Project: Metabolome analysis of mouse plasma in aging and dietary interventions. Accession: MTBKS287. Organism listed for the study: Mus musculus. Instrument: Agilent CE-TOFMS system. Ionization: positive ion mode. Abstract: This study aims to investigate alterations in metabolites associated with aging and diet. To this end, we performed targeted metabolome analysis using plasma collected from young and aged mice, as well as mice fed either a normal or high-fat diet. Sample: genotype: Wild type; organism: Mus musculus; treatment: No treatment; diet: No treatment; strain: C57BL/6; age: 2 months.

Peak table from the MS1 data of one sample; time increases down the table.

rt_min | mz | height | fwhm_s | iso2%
32.69 | 385.290 | 2.9e3 | 21 | -
32.69 | 64.975 | 2.5e3 | 6 | -
32.70 | 66.230 | 8.0e3 | 5 | -
32.70 | 66.634 | 4.4e3 | 4 | -
32.70 | 67.294 | 2.8e3 | 6 | -
32.72 | 64.021 | 2.6e3 | 12 | -
32.73 | 68.020 | 4.2e3 | 23 | -
32.74 | 135.028 | 3.7e3 | 5 | -
32.75 | 66.029 | 8.6e3 | 5 | -
32.75 | 66.512 | 5.1e3 | 6 | -
32.75 | 87.081 | 2.7e3 | 18 | -
32.75 | 267.234 | 2.3e3 | 33 | -
32.77 | 116.986 | 4.7e3 | 11 | -
32.78 | 107.072 | 3.6e3 | 32 | -
32.79 | 182.033 | 3.4e3 | 30 | -
32.83 | 66.343 | 6.3e3 | 7 | -
32.83 | 201.112 | 2.4e3 | 33 | -
32.84 | 297.245 | 2.5e3 | 7 | -
32.85 | 66.502 | 5.1e3 | 5 | -
32.85 | 67.011 | 3.2e3 | 7 | -
32.85 | 64.960 | 2.3e3 | 5 | -
32.87 | 66.663 | 4.3e3 | 8 | -
32.87 | 67.030 | 3.2e3 | 5 | -
32.87 | 67.475 | 2.3e3 | 3 | -
32.88 | 135.028 | 3.4e3 | 5 | -
32.89 | 107.069 | 3.8e3 | 7 | -
32.90 | 297.238 | 2.9e3 | 11 | -
32.90 | 267.228 | 2.3e3 | 10 | -
32.91 | 66.160 | 1.3e4 | 21 | -
32.91 | 66.606 | 4.5e3 | 6 | -
32.94 | 165.015 | 2.7e3 | 5 | -
32.97 | 116.996 | 5.3e3 | 11 | -
32.97 | 66.879 | 3.5e3 | 6 | -
32.97 | 162.995 | 3.2e3 | 6 | -
32.97 | 182.038 | 2.8e3 | 4 | -
32.98 | 297.245 | 2.5e3 | 5 | -
32.99 | 162.990 | 4.3e3 | 7 | -
33.00 | 164.984 | 2.3e3 | 5 | -
33.01 | 66.615 | 4.4e3 | 9 | -
33.02 | 101.012 | 3.0e3 | 5 | -
